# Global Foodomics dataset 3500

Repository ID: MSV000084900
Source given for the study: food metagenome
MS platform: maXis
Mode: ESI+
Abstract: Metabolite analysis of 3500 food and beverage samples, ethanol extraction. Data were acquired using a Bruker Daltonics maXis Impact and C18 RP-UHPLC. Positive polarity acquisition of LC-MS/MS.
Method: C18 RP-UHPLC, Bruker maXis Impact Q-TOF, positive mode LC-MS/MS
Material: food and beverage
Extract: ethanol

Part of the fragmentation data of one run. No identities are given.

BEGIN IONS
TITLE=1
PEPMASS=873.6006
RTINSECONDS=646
87.0440 2
175.1334 2
273.1884 2
331.2086 2
505.3412 3
506.3420 2
563.3697 3
621.4146 2
679.4620 3
737.4916 2
795.5479 2
873.6027 100
END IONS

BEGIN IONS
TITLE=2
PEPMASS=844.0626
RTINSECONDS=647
87.0448 2
417.2468 4
475.2935 5
533.3337 6
591.3715 2
649.4178 4
765.5032 3
820.5529 2
821.0541 3
841.0803 2
844.0579 100
END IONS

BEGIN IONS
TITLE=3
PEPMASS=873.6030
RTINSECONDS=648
186.1267 4
447.2908 5
505.3393 3
563.3743 3
621.4204 3
679.4559 4
737.5286 3
873.6006 100
END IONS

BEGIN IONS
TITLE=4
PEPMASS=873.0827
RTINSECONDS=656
87.0439 2
200.1236 2
417.2463 3
475.2843 3
533.3261 3
591.3741 4
649.4031 4
650.4208 2
707.4642 3
765.4975 3
766.4869 2
823.5328 2
849.5813 2
850.0809 3
870.5949 3
873.0796 100
END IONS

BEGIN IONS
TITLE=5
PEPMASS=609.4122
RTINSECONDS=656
280.2598 5
409.2707 4
438.2833 9
607.5006 4
609.4118 100
END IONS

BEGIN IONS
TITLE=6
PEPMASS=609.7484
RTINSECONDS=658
371.2431 3
380.2430 3
389.2545 3
438.7912 3
467.3029 3
563.3781 3
609.7451 100
END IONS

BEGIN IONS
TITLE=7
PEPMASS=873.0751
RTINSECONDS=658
87.0444 4
157.1260 3
417.2513 3
475.2844 4
533.3274 5
591.3688 5
649.4052 4
707.4521 6
765.4833 3
766.5051 3
823.5436 5
850.0823 3
873.0768 100
END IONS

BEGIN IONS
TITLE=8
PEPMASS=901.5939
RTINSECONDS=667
81.0308 2
87.0433 7
115.0782 2
117.0917 2
177.1158 3
229.1450 2
417.2487 3
475.2860 5
533.3281 6
591.3699 2
649.4145 4
707.4581 3
765.4995 3
766.5057 2
823.5341 3
824.5404 3
879.1021 2
881.5768 2
899.1236 4
899.6176 4
901.5999 100
END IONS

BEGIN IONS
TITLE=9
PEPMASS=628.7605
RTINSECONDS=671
351.2168 3
371.2419 3
389.2513 3
447.2945 5
505.3287 2
506.3363 3
628.7589 100
END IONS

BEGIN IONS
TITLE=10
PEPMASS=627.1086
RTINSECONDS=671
393.9696 7
438.2875 7
438.7921 7
445.2928 6
447.2922 12
467.3109 8
477.9929 6
496.3238 8
542.0232 7
621.4167 7
623.0347 6
624.0334 100
624.3752 15
625.0383 14
625.4003 8
END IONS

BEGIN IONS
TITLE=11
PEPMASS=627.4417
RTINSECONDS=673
447.3056 16
467.3115 16
505.3262 16
506.3345 11
621.4197 18
624.0331 100
624.3786 22
625.2953 12
625.3917 19
END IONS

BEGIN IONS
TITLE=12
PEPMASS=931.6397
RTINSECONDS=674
87.0450 3
157.1057 4
215.1449 3
244.1645 3
389.2505 3
447.2944 3
475.2814 2
533.3342 4
679.4559 3
902.1171 3
929.1470 5
931.6381 100
END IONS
